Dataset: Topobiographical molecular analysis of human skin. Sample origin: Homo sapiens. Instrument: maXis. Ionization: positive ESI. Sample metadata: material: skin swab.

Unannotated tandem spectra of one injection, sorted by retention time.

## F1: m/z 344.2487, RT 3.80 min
105.0340: 264 | 109.1017: 102 | 149.0955: 66 | 163.0752: 999 | 164.0787: 157 | 213.1042: 71 | 214.1464: 67 | 215.1752: 73 | 217.1973: 76 | 233.1922: 140 | 235.2027: 66 | 251.1994: 626 | 252.2102: 86 | 269.2129: 95 | 280.2268: 67 | 293.2092: 99 | 308.2199: 169 | 310.2382: 137 | 311.2216: 142 | 326.2310: 659 | 327.2347: 271 | 328.2429: 78

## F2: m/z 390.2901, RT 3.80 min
123.1185: 111 | 169.0753: 111 | 187.1436: 106 | 191.1416: 208 | 200.1213: 153 | 207.1352: 106 | 217.0702: 111 | 241.1548: 106 | 261.2233: 264 | 279.2325: 570 | 280.2385: 153 | 289.1279: 115 | 309.2705: 111 | 311.1643: 111 | 315.1263: 106 | 336.2540: 510 | 337.2585: 259 | 342.1115: 119 | 354.2617: 999 | 355.2641: 344 | 388.2066: 136 | 388.3383: 157

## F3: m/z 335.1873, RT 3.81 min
106.0359: 406 | 113.0061: 423 | 114.0654: 406 | 130.0675: 406 | 149.0585: 999 | 150.0621: 593 | 150.9843: 339 | 163.1479: 373 | 184.8576: 423 | 189.0280: 389 | 191.1086: 356 | 192.1160: 356 | 207.0694: 389 | 224.1640: 356 | 231.1089: 406 | 263.1216: 406 | 272.1483: 406 | 274.1430: 373 | 299.0744: 389 | 311.1901: 356 | 315.1475: 373 | 333.1094: 491

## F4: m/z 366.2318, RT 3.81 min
91.0608: 851 | 101.0608: 777 | 106.0339: 777 | 147.0208: 962 | 151.0723: 740 | 155.1069: 962 | 168.0839: 851 | 168.9176: 740 | 188.0505: 777 | 197.1201: 962 | 199.0735: 777 | 211.0801: 740 | 213.0509: 814 | 228.1410: 851 | 243.0842: 814 | 257.8810: 814 | 275.1975: 999 | 319.1169: 851 | 319.1596: 814 | 330.2026: 814 | 334.7263: 888 | 364.1983: 777

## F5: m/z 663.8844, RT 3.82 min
173.1317: 221 | 183.1152: 159 | 197.1288: 159 | 201.1248: 262 | 219.1334: 999 | 220.1361: 140 | 237.1321: 162 | 254.1634: 151 | 373.2289: 203 | 384.2035: 177 | 425.2382: 427 | 426.2427: 203 | 451.7734: 144 | 502.2840: 177 | 541.2947: 133 | 567.3058: 162 | 568.2956: 184 | 585.3085: 155 | 598.3262: 269 | 598.8359: 188 | 656.3818: 136 | 657.3948: 147

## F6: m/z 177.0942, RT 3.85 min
91.0551: 61 | 96.9575: 58 | 105.0339: 999 | 106.0377: 116 | 115.0046: 41 | 115.0444: 63 | 117.0364: 58 | 119.0876: 74 | 123.0444: 314 | 129.0249: 146 | 133.1022: 50 | 144.0440: 61 | 145.0185: 66 | 147.0323: 52 | 148.0327: 52 | 156.0519: 77 | 160.9877: 132 | 165.0403: 74 | 170.0498: 44 | 175.1496: 96 | 177.0919: 394

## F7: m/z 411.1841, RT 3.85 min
105.0332: 23 | 160.9904: 23 | 214.0703: 29 | 217.0835: 999 | 218.0866: 104 | 219.0920: 24 | 223.0801: 119 | 224.0811: 29 | 232.0801: 33 | 311.1223: 53 | 312.1259: 22

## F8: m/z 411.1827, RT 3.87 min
105.0356: 82 | 137.0876: 73 | 141.0905: 68 | 157.9828: 71 | 217.0838: 999 | 218.0837: 109 | 223.0773: 135 | 227.1000: 82 | 240.0907: 85 | 248.1148: 68 | 261.0968: 73 | 295.1603: 85 | 295.2047: 82 | 301.1999: 76 | 311.1297: 82 | 328.1705: 85 | 334.2244: 71 | 349.1201: 73 | 357.1687: 73 | 408.2336: 100 | 409.2141: 167 | 409.2591: 112

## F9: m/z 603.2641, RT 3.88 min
160.9759: 43 | 163.0817: 43 | 182.1584: 45 | 186.1329: 41 | 197.0027: 43 | 230.1243: 43 | 245.0640: 43 | 261.1096: 246 | 281.1701: 53 | 283.1808: 45 | 299.1804: 53 | 337.1970: 49 | 365.1330: 999 | 366.1389: 150 | 367.1721: 75 | 372.9453: 45 | 482.1083: 47 | 506.6616: 43 | 528.8483: 47 | 547.1622: 43 | 553.2956: 47 | 601.3233: 45

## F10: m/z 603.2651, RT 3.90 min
119.0475: 54 | 160.9834: 54 | 188.1049: 59 | 233.1506: 61 | 261.1109: 231 | 262.1202: 54 | 296.1482: 54 | 302.1977: 102 | 310.8449: 66 | 341.0748: 54 | 359.0498: 57 | 363.9456: 59 | 365.1366: 999 | 365.1909: 54 | 366.1394: 220 | 367.1816: 64 | 444.0973: 64 | 497.2175: 57 | 533.2518: 64 | 591.5535: 59 | 600.2834: 57 | 600.6464: 57

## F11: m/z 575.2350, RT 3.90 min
95.0152: 80 | 95.0850: 68 | 167.0670: 65 | 175.0740: 71 | 176.1966: 74 | 181.1053: 74 | 206.0489: 65 | 236.0927: 71 | 240.9971: 68 | 261.1095: 141 | 308.1689: 68 | 335.1833: 74 | 337.1038: 999 | 338.1043: 121 | 339.1120: 88 | 339.2009: 68 | 365.1334: 200 | 441.2817: 71 | 459.2849: 65 | 483.1611: 68 | 520.1505: 80 | 537.2955: 82

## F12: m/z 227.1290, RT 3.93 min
105.0309: 208 | 109.0997: 330 | 111.1180: 261 | 121.1023: 191 | 125.0174: 191 | 127.1384: 261 | 128.9497: 191 | 139.1135: 261 | 140.1120: 182 | 143.0910: 191 | 149.0589: 999 | 149.1379: 200 | 154.0521: 234 | 155.1060: 191 | 167.1031: 191 | 170.1240: 200 | 173.1117: 234 | 181.1161: 234 | 193.1191: 243 | 209.1535: 391 | 211.1315: 278 | 225.1483: 200

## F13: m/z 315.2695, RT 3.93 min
100.0837: 30 | 105.0317: 138 | 106.0400: 28 | 121.1066: 29 | 122.9914: 25 | 129.0558: 29 | 149.0605: 292 | 150.0635: 77 | 155.1119: 26 | 172.1086: 41 | 177.0953: 26 | 200.1972: 28 | 203.0659: 26 | 212.2005: 999 | 213.2026: 229 | 219.0933: 26 | 237.0899: 26 | 240.0876: 28 | 259.1661: 32 | 280.2308: 26 | 309.0843: 29 | 315.2684: 49

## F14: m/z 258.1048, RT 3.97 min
105.0335: 388 | 106.0359: 124 | 159.1271: 22 | 160.9896: 56 | 163.0751: 999 | 164.0788: 252 | 165.0803: 22 | 179.0029: 43 | 197.0110: 55 | 215.0243: 27 | 239.1273: 355 | 240.1328: 130 | 241.1321: 28

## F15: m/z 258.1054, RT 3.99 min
105.0332: 526 | 106.0368: 66 | 117.0019: 26 | 117.0899: 26 | 160.9885: 91 | 163.0755: 999 | 164.0777: 256 | 165.0854: 26 | 179.0045: 39 | 191.0591: 29 | 197.0104: 52 | 198.0173: 21 | 215.0213: 49 | 229.0762: 28 | 236.0903: 37 | 239.1274: 425 | 240.1284: 127 | 241.1333: 31

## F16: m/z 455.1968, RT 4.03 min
107.0888: 160 | 151.0782: 160 | 180.0792: 215 | 198.1514: 201 | 213.1099: 160 | 217.1989: 173 | 227.1358: 166 | 261.1104: 625 | 262.1086: 166 | 265.1380: 201 | 276.0986: 160 | 277.1238: 166 | 283.0939: 187 | 283.1828: 173 | 294.1362: 173 | 301.1065: 187 | 335.1737: 166 | 351.1961: 166 | 353.1514: 160 | 359.1064: 166 | 424.6911: 201 | 453.2104: 999

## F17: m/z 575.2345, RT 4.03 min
168.1018: 65 | 178.9993: 67 | 225.1116: 67 | 261.1093: 512 | 262.1322: 102 | 267.9720: 70 | 337.1039: 999 | 337.1589: 70 | 338.1075: 363 | 340.0692: 116 | 353.8804: 65 | 354.1723: 70 | 358.0807: 86 | 359.0805: 67 | 360.1509: 70 | 390.2289: 67 | 428.1113: 73 | 430.1296: 65 | 454.1390: 70 | 460.1291: 67 | 544.2267: 78 | 553.2537: 73

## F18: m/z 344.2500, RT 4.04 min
105.0318: 240 | 137.0945: 90 | 147.1179: 80 | 155.1064: 102 | 163.0748: 999 | 164.0797: 85 | 165.1250: 73 | 167.1063: 102 | 182.1209: 68 | 194.1600: 102 | 214.1416: 114 | 228.2009: 70 | 233.1874: 152 | 242.1326: 114 | 251.1998: 460 | 252.2115: 92 | 269.2117: 104 | 279.2230: 70 | 280.2245: 70 | 309.2111: 97 | 310.2377: 109 | 326.2311: 298

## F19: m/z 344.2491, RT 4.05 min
105.0322: 392 | 121.1012: 94 | 123.1147: 98 | 125.0964: 100 | 135.1169: 114 | 147.1173: 98 | 163.0746: 999 | 164.0772: 100 | 181.1208: 114 | 196.1345: 154 | 215.1747: 192 | 224.1301: 96 | 233.1887: 366 | 234.1908: 154 | 240.1578: 181 | 251.1983: 575 | 252.2038: 174 | 258.0988: 109 | 260.1494: 96 | 280.2234: 221 | 308.2241: 170 | 326.2300: 181

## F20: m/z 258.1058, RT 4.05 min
105.0327: 318 | 106.0377: 99 | 117.0917: 171 | 118.0927: 65 | 119.0714: 23 | 123.0422: 23 | 145.0671: 37 | 160.9925: 158 | 163.0750: 999 | 164.0776: 104 | 165.0820: 41 | 179.0001: 121 | 189.0907: 30 | 197.0139: 68 | 197.0818: 118 | 206.0899: 77 | 209.0659: 24 | 239.1277: 698 | 239.7917: 23 | 240.1298: 239 | 241.1351: 38 | 258.1020: 764

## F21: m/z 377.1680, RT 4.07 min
145.0729: 26 | 160.9922: 40 | 173.0455: 33 | 179.0015: 51 | 197.0093: 38 | 197.0823: 21 | 206.0849: 32 | 215.0215: 23 | 258.1006: 999 | 259.1028: 68 | 277.0751: 101 | 295.0850: 61

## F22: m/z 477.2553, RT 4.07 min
105.0342: 291 | 117.0908: 280 | 119.0888: 20 | 123.0435: 57 | 125.0507: 20 | 163.0752: 999 | 164.0793: 128 | 239.1277: 483 | 240.1300: 159 | 251.1180: 22 | 261.1064: 49 | 284.0515: 22 | 321.1731: 23 | 472.2876: 20

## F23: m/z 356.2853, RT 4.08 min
105.0341: 646 | 119.0497: 338 | 121.1000: 338 | 123.1207: 446 | 137.1039: 338 | 140.1439: 707 | 157.0195: 384 | 160.9986: 446 | 177.0899: 338 | 205.1310: 384 | 209.1172: 369 | 252.1210: 354 | 258.1027: 999 | 259.1038: 554 | 300.8651: 338 | 313.1139: 354 | 324.2200: 384 | 327.1409: 400 | 332.2134: 369 | 339.1644: 369 | 340.2492: 338 | 354.1873: 369

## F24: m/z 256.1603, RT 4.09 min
97.0985: 40 | 105.0341: 221 | 117.0925: 74 | 118.9782: 40 | 122.8569: 47 | 134.1123: 42 | 161.0743: 49 | 162.9396: 51 | 163.0761: 999 | 164.0792: 69 | 181.0117: 43 | 191.0673: 45 | 197.0793: 60 | 212.2027: 42 | 213.9176: 40 | 216.0313: 42 | 228.1019: 42 | 236.1020: 49 | 237.1756: 40 | 237.2200: 69 | 239.0134: 52 | 239.1264: 179

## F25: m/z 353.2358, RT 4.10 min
108.9965: 413 | 178.0597: 345 | 183.0990: 413 | 185.0954: 448 | 193.1148: 362 | 199.0621: 345 | 200.0171: 448 | 203.1026: 345 | 206.9519: 345 | 215.0970: 448 | 223.0696: 396 | 234.1140: 448 | 251.1684: 379 | 260.2138: 345 | 277.2157: 465 | 291.1903: 448 | 315.1861: 379 | 334.2206: 379 | 343.1860: 465 | 349.8931: 465 | 351.1739: 465 | 351.2153: 999

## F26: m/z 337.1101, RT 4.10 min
121.0431: 328 | 123.0751: 297 | 128.0502: 406 | 155.0895: 375 | 221.9663: 328 | 223.1290: 343 | 224.9475: 328 | 225.0579: 343 | 240.9848: 359 | 267.0711: 390 | 290.1394: 375 | 299.1980: 453 | 313.0558: 281 | 314.0610: 297 | 321.0555: 343 | 329.0966: 343 | 335.1794: 999 | 335.2167: 515

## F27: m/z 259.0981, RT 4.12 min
85.9635: 357 | 98.9747: 392 | 102.0626: 428 | 123.0751: 375 | 135.1204: 482 | 137.0945: 392 | 139.0782: 375 | 163.0737: 446 | 164.0809: 999 | 165.0817: 428 | 177.1613: 500 | 189.1645: 339 | 193.1258: 357 | 209.0740: 428 | 215.1757: 357 | 218.0642: 428 | 219.0460: 339 | 224.1698: 428 | 227.1627: 517 | 240.1274: 410 | 257.0958: 482 | 257.2452: 553

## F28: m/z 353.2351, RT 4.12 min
130.0742: 333 | 131.0876: 293 | 165.0096: 306 | 175.1071: 280 | 184.0634: 320 | 191.1084: 280 | 211.0677: 320 | 223.1320: 293 | 235.0581: 320 | 237.1785: 320 | 240.1582: 280 | 255.0816: 280 | 265.2188: 306 | 279.2296: 666 | 289.1140: 306 | 303.1790: 346 | 328.1629: 306 | 329.2048: 346 | 331.2173: 280 | 337.1714: 293 | 337.2356: 320 | 351.2136: 999

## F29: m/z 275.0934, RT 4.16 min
112.0842: 922 | 121.1044: 807 | 145.0671: 769 | 145.1102: 846 | 146.1060: 961 | 161.0996: 846 | 173.0992: 922 | 191.1055: 846 | 192.1104: 884 | 194.0888: 961 | 195.0845: 922 | 198.0927: 999 | 223.0965: 999 | 227.1419: 884 | 229.0759: 846 | 233.1173: 999 | 238.1535: 884 | 241.1887: 884 | 248.1242: 884 | 254.1045: 999 | 255.2342: 807 | 259.2077: 807

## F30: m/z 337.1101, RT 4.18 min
105.0370: 273 | 130.0788: 295 | 149.0699: 295 | 149.0966: 273 | 149.1330: 238 | 150.0621: 227 | 209.0684: 352 | 211.0673: 238 | 224.0925: 284 | 229.1267: 273 | 230.1093: 250 | 239.9766: 250 | 285.2056: 273 | 293.1822: 295 | 309.1751: 284 | 316.0092: 238 | 316.6953: 284 | 317.2724: 250 | 319.1820: 477 | 319.2340: 307 | 335.1835: 250 | 335.2188: 999

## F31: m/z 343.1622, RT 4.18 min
91.0531: 66 | 101.0587: 85 | 105.0335: 336 | 106.0326: 75 | 141.0928: 75 | 147.0858: 69 | 153.0509: 66 | 162.9396: 85 | 163.0753: 999 | 164.0782: 126 | 193.0955: 79 | 203.0743: 66 | 217.0906: 82 | 225.1080: 75 | 247.1260: 85 | 257.1310: 69 | 258.0948: 94 | 268.1837: 79 | 291.2040: 69 | 308.2283: 66 | 322.6680: 69 | 323.1825: 119

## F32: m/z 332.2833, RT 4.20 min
105.0328: 333 | 106.0351: 175 | 106.0747: 72 | 118.9174: 69 | 149.0594: 999 | 150.0662: 213 | 197.1534: 72 | 217.1169: 72 | 223.2181: 79 | 237.0653: 79 | 251.0927: 72 | 261.2315: 72 | 262.1142: 72 | 266.1133: 86 | 275.1313: 79 | 278.2238: 79 | 279.1950: 82 | 296.2558: 76 | 296.3398: 72 | 314.1808: 76 | 314.2674: 336 | 315.2659: 86

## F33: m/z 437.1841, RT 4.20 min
91.0531: 78 | 105.0655: 75 | 120.0846: 85 | 160.0891: 75 | 211.0654: 75 | 235.1300: 250 | 236.1311: 108 | 243.0914: 78 | 267.1523: 81 | 273.1757: 75 | 278.1375: 75 | 279.1399: 75 | 308.1552: 71 | 317.1452: 88 | 331.0401: 71 | 341.1275: 81 | 349.0195: 78 | 377.1577: 325 | 435.1709: 132 | 435.2308: 105 | 435.2720: 254 | 437.1785: 999

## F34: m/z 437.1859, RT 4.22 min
106.0707: 180 | 117.0664: 167 | 119.0888: 160 | 133.1010: 160 | 146.0843: 180 | 149.0578: 160 | 165.0760: 174 | 173.1117: 167 | 201.1077: 160 | 227.2078: 160 | 233.1525: 167 | 235.1317: 715 | 295.1529: 319 | 303.1284: 180 | 317.1427: 340 | 363.2292: 174 | 377.1548: 999 | 378.1526: 180 | 379.1629: 250 | 401.2729: 180 | 435.2275: 285 | 435.2702: 521

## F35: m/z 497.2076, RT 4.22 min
105.0349: 79 | 116.0532: 71 | 149.0942: 62 | 197.0418: 62 | 209.1604: 68 | 213.0432: 68 | 226.0853: 71 | 259.0919: 719 | 260.0955: 164 | 261.1105: 999 | 262.1077: 178 | 279.1234: 65 | 324.1533: 62 | 337.1028: 130 | 355.2209: 68 | 434.8355: 65 | 437.1726: 121 | 461.3219: 104 | 469.6812: 65 | 495.2167: 68 | 495.2643: 121 | 497.2027: 367

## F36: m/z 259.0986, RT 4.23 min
105.0370: 489 | 111.0844: 595 | 118.0906: 553 | 123.0796: 446 | 125.0981: 510 | 137.0567: 722 | 139.0666: 489 | 164.0759: 999 | 165.0814: 468 | 169.1217: 489 | 189.1782: 446 | 198.0171: 489 | 209.0425: 489 | 217.0832: 468 | 219.8149: 446 | 225.1428: 510 | 228.0628: 553 | 238.0860: 553 | 240.1429: 531 | 240.1922: 531 | 245.0673: 637 | 257.2390: 468

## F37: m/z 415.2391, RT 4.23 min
107.0844: 63 | 111.0802: 60 | 123.0796: 68 | 134.1100: 76 | 145.0623: 60 | 153.0944: 90 | 171.1010: 180 | 172.1085: 76 | 188.0722: 68 | 189.1098: 175 | 197.1311: 60 | 209.0511: 63 | 223.1024: 60 | 227.0700: 71 | 227.1270: 166 | 228.1320: 60 | 257.1310: 60 | 299.1878: 71 | 343.2413: 68 | 397.2201: 164 | 399.3354: 63 | 415.2334: 999

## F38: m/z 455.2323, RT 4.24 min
90.9185: 73 | 105.0716: 86 | 107.0374: 98 | 151.1113: 73 | 173.0698: 73 | 175.0688: 76 | 199.0678: 73 | 211.0732: 98 | 212.0892: 73 | 239.1242: 999 | 240.1291: 304 | 267.1265: 82 | 277.1039: 82 | 337.1606: 76 | 339.1864: 73 | 348.1101: 86 | 349.1906: 73 | 353.0917: 73 | 383.1440: 76 | 401.1693: 86 | 439.3251: 79 | 452.2343: 73

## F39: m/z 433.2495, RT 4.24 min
96.9614: 45 | 97.1012: 106 | 105.0696: 50 | 107.0850: 115 | 111.0844: 47 | 171.1018: 162 | 183.1017: 47 | 189.1128: 74 | 197.0111: 47 | 227.1273: 649 | 228.1309: 142 | 233.0915: 49 | 239.1203: 63 | 245.1381: 999 | 246.1428: 140 | 314.1386: 50 | 397.2213: 327 | 398.2248: 72 | 415.2302: 548 | 416.2367: 95 | 417.2325: 83 | 433.2554: 113

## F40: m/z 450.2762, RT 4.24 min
123.0796: 86 | 135.0789: 73 | 138.0648: 80 | 177.0926: 77 | 189.0583: 73 | 225.0728: 89 | 227.1280: 447 | 233.0794: 131 | 239.1297: 172 | 240.1245: 112 | 245.0797: 89 | 245.1369: 999 | 246.1419: 252 | 247.1072: 73 | 265.0085: 73 | 282.1145: 77 | 317.2157: 73 | 345.1633: 83 | 397.2212: 335 | 398.2209: 124 | 415.2318: 753 | 416.2337: 140

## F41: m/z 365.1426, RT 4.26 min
124.1273: 547 | 125.0640: 452 | 157.0917: 476 | 167.0669: 452 | 178.1578: 524 | 195.1399: 595 | 228.0717: 547 | 240.1397: 547 | 244.1040: 904 | 249.1053: 547 | 250.1514: 500 | 284.1452: 476 | 312.0450: 524 | 320.2614: 547 | 322.2143: 595 | 325.1693: 999 | 326.2350: 571 | 330.7651: 524 | 347.2275: 476 | 362.1346: 571 | 363.1659: 762 | 363.2099: 762

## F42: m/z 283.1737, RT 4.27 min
91.0512: 55 | 105.0329: 48 | 105.0696: 48 | 107.0491: 999 | 108.0500: 55 | 117.0717: 57 | 122.1043: 53 | 127.0823: 46 | 128.9993: 48 | 133.0653: 55 | 141.1329: 50 | 149.1311: 62 | 163.1427: 55 | 185.1306: 50 | 189.0798: 53 | 189.1279: 179 | 240.1460: 50 | 243.2323: 55 | 244.1094: 46 | 244.2399: 46 | 263.1643: 55 | 281.1801: 57

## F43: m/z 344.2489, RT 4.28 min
95.0853: 79 | 105.0330: 405 | 113.0948: 73 | 132.0318: 70 | 135.1168: 139 | 139.1134: 70 | 150.0693: 70 | 163.0760: 999 | 164.0763: 205 | 171.1030: 73 | 183.1017: 104 | 209.0856: 92 | 222.1085: 76 | 223.1974: 89 | 243.1411: 76 | 251.1975: 164 | 252.2011: 70 | 257.1118: 70 | 263.1247: 85 | 295.0850: 85 | 326.2323: 180 | 327.2356: 114

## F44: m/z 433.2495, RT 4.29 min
107.0786: 77 | 108.0582: 72 | 143.1064: 59 | 171.1000: 129 | 180.0046: 59 | 227.1279: 705 | 228.1313: 196 | 229.1350: 59 | 231.0605: 64 | 233.1143: 59 | 245.1375: 610 | 246.1392: 142 | 260.1081: 62 | 271.1355: 82 | 284.0986: 67 | 334.0971: 70 | 393.3817: 64 | 397.2214: 510 | 398.2216: 211 | 415.2306: 999 | 416.2350: 332 | 417.2356: 88

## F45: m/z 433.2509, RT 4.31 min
97.1016: 87 | 107.0847: 104 | 135.0812: 81 | 137.0946: 91 | 159.1145: 81 | 171.1034: 151 | 195.1067: 131 | 217.1057: 84 | 219.0962: 84 | 227.1261: 999 | 228.1296: 185 | 245.1380: 521 | 290.1090: 84 | 291.1682: 114 | 291.1972: 87 | 313.1033: 91 | 343.1824: 94 | 397.2212: 464 | 398.2294: 158 | 415.2312: 760 | 416.2365: 232 | 433.2568: 114

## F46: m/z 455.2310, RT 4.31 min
109.0671: 131 | 115.0614: 83 | 119.0893: 90 | 157.0995: 79 | 172.1033: 90 | 179.0002: 94 | 223.1321: 90 | 231.0997: 113 | 245.1233: 83 | 249.1463: 79 | 261.1169: 83 | 265.1049: 90 | 267.1719: 83 | 291.1836: 83 | 297.2306: 86 | 322.1039: 101 | 341.1117: 86 | 345.1541: 90 | 351.9456: 83 | 389.1809: 86 | 437.2520: 83 | 455.2265: 999

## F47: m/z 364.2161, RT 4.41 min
99.0757: 317 | 105.0350: 317 | 106.0348: 349 | 111.0823: 381 | 140.0438: 381 | 173.0960: 381 | 192.0470: 381 | 193.8562: 349 | 235.0796: 349 | 235.1375: 428 | 245.0922: 397 | 279.1268: 317 | 280.1585: 999 | 289.1751: 317 | 321.0343: 381 | 325.1875: 317 | 326.2713: 365 | 338.1290: 444 | 346.2069: 349 | 347.2462: 349 | 353.1553: 381 | 362.1235: 397

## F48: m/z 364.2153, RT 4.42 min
105.0317: 60 | 121.0651: 62 | 125.0975: 53 | 162.9929: 50 | 174.1256: 48 | 216.1775: 48 | 218.1349: 48 | 223.1351: 57 | 226.1032: 48 | 227.1749: 48 | 237.2247: 50 | 288.1245: 50 | 293.2095: 50 | 295.0817: 48 | 307.1576: 55 | 317.0989: 48 | 321.0200: 50 | 323.0718: 48 | 326.1923: 53 | 327.2238: 50 | 333.1638: 57 | 364.2103: 999

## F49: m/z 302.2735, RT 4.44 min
94.0602: 49 | 99.0163: 49 | 183.1751: 66 | 189.1318: 56 | 223.2063: 66 | 228.1079: 54 | 236.2360: 171 | 237.2460: 109 | 239.2379: 49 | 248.2334: 66 | 249.1871: 70 | 249.2340: 82 | 256.1530: 54 | 261.1138: 64 | 263.1046: 51 | 266.2484: 999 | 267.2508: 258 | 269.0864: 60 | 273.1594: 49 | 279.1267: 51 | 282.0845: 54 | 284.2562: 64

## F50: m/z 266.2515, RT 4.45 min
95.0424: 88 | 107.0827: 84 | 111.1179: 76 | 122.0603: 92 | 123.1105: 84 | 130.0629: 80 | 137.0969: 72 | 181.1749: 72 | 183.0694: 95 | 221.0607: 80 | 233.1810: 72 | 233.2326: 76 | 235.1100: 111 | 236.2344: 149 | 237.2430: 92 | 245.1264: 72 | 246.0550: 72 | 247.1385: 80 | 249.0490: 84 | 251.2472: 80 | 264.2426: 72 | 266.2479: 999

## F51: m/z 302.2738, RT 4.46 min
85.0718: 42 | 95.0696: 42 | 109.1028: 59 | 114.0930: 41 | 123.0421: 36 | 136.0071: 44 | 139.1088: 36 | 165.1642: 41 | 171.1031: 38 | 183.1738: 62 | 197.0669: 36 | 200.2011: 182 | 236.2373: 263 | 237.2360: 138 | 249.2173: 54 | 264.2305: 42 | 266.2473: 999 | 267.2523: 246 | 268.2671: 53 | 272.1114: 39 | 284.2570: 171 | 300.2584: 36

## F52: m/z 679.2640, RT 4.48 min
130.0675: 59 | 133.0895: 120 | 143.0885: 64 | 153.0927: 71 | 159.0768: 103 | 223.7979: 69 | 249.0490: 69 | 281.1035: 61 | 335.1874: 113 | 337.1071: 360 | 338.1009: 142 | 353.2243: 76 | 365.1348: 999 | 366.1389: 198 | 367.1475: 125 | 371.1773: 98 | 408.2776: 71 | 419.2505: 103 | 482.1609: 91 | 597.6241: 61 | 677.3878: 61 | 677.6049: 78

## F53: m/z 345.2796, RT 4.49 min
105.0324: 353 | 106.0356: 67 | 129.0761: 80 | 139.1135: 76 | 151.1528: 70 | 160.1143: 70 | 163.0748: 999 | 164.0786: 169 | 165.0825: 73 | 169.1297: 76 | 173.1300: 80 | 189.0415: 76 | 209.1188: 83 | 226.2184: 493 | 245.1544: 70 | 245.1887: 70 | 249.1871: 73 | 289.0669: 73 | 291.1904: 111 | 299.1913: 70 | 306.2487: 76 | 316.1683: 70

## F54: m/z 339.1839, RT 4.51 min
105.0339: 89 | 123.0774: 59 | 125.0930: 71 | 141.1165: 56 | 151.0966: 59 | 155.1118: 59 | 169.1191: 86 | 185.1117: 59 | 193.1149: 74 | 215.1438: 65 | 219.1404: 68 | 234.0411: 59 | 235.0156: 59 | 239.1272: 65 | 262.1162: 74 | 287.1667: 62 | 293.1652: 62 | 303.1916: 59 | 305.1744: 68 | 321.1874: 65 | 332.2207: 62 | 337.1041: 999

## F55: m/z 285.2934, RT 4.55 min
106.0922: 161 | 109.0976: 147 | 137.0993: 147 | 149.1355: 127 | 151.1113: 134 | 155.1069: 168 | 168.0684: 194 | 173.0490: 181 | 179.0801: 134 | 187.1055: 147 | 206.1519: 127 | 207.0293: 154 | 213.1652: 154 | 217.1522: 141 | 219.0050: 201 | 225.0998: 141 | 240.2276: 999 | 243.2375: 134 | 249.1620: 141 | 251.2001: 154 | 265.1284: 141 | 269.2595: 134

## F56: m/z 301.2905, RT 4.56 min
84.9636: 27 | 93.0716: 28 | 98.9793: 25 | 105.0737: 31 | 113.0601: 141 | 183.1394: 33 | 186.1059: 24 | 196.0662: 35 | 209.9549: 28 | 223.0787: 33 | 225.1296: 25 | 240.1184: 30 | 240.2326: 999 | 241.1177: 25 | 241.2353: 180 | 242.2485: 59 | 243.2436: 25 | 254.2444: 44 | 262.1163: 27 | 267.2089: 30 | 271.1159: 25 | 281.0670: 25

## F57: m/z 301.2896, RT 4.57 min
95.0871: 30 | 105.0354: 30 | 105.0696: 33 | 113.0589: 78 | 121.1045: 78 | 137.1319: 38 | 147.0425: 33 | 157.0495: 43 | 183.1098: 33 | 189.1045: 46 | 205.0343: 33 | 239.9921: 38 | 240.2327: 999 | 241.2333: 249 | 242.1656: 33 | 258.2546: 33 | 265.1996: 50 | 275.1118: 41 | 281.1492: 36 | 283.2747: 33 | 299.1813: 122 | 301.2859: 290

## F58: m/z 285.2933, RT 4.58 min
95.0863: 298 | 106.0819: 246 | 113.0589: 246 | 121.1001: 259 | 124.0212: 286 | 141.0268: 246 | 149.0651: 246 | 152.1127: 298 | 153.0903: 272 | 161.1375: 389 | 170.1266: 272 | 207.1323: 272 | 211.1292: 311 | 219.2169: 246 | 225.2221: 246 | 227.0910: 337 | 240.2292: 999 | 243.2343: 246 | 245.1078: 272 | 255.0850: 259 | 266.1834: 363 | 267.1851: 324

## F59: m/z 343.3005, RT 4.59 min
105.0336: 28 | 163.0754: 107 | 240.2324: 999 | 241.2350: 128

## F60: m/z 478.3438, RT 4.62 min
131.0029: 53 | 131.0876: 51 | 160.9911: 53 | 203.0658: 51 | 225.1086: 57 | 233.0734: 51 | 237.1235: 55 | 256.2644: 64 | 280.2634: 51 | 298.1396: 51 | 298.2690: 64 | 308.1096: 55 | 316.2845: 391 | 317.2896: 104 | 330.1617: 49 | 357.1943: 53 | 358.2892: 64 | 363.2216: 51 | 459.2650: 97 | 460.3214: 57 | 461.3109: 53 | 478.3369: 999

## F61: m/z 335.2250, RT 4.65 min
105.0309: 482 | 127.1138: 446 | 149.0287: 464 | 149.0602: 821 | 163.1072: 464 | 177.0503: 392 | 179.0694: 374 | 198.1375: 446 | 209.0541: 464 | 211.0974: 589 | 215.1759: 374 | 219.1345: 374 | 226.0913: 482 | 229.1602: 374 | 247.1855: 500 | 298.2943: 410 | 309.0563: 392 | 314.0475: 410 | 316.2846: 999 | 317.2921: 464 | 333.1676: 392 | 333.2016: 553

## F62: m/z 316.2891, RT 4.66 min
94.0699: 46 | 105.0326: 202 | 109.0629: 46 | 114.1015: 44 | 122.1109: 46 | 125.0574: 79 | 142.0960: 46 | 144.0988: 50 | 149.0597: 999 | 150.0632: 234 | 151.0648: 46 | 187.9741: 46 | 198.1962: 58 | 207.0492: 48 | 214.2144: 73 | 248.2432: 54 | 250.2521: 77 | 278.2365: 96 | 280.2620: 692 | 281.2671: 215 | 298.2717: 111 | 300.1791: 46

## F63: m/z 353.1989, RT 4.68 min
95.0812: 397 | 105.0553: 349 | 107.0847: 380 | 108.0457: 333 | 141.1164: 380 | 163.0716: 349 | 164.1551: 333 | 183.0559: 397 | 201.1013: 492 | 205.1167: 380 | 209.0827: 428 | 210.1075: 333 | 222.0670: 380 | 245.1762: 380 | 258.2545: 349 | 287.2037: 365 | 314.0716: 428 | 333.2180: 349 | 333.2480: 349 | 334.2280: 444 | 351.2146: 999 | 351.2683: 460
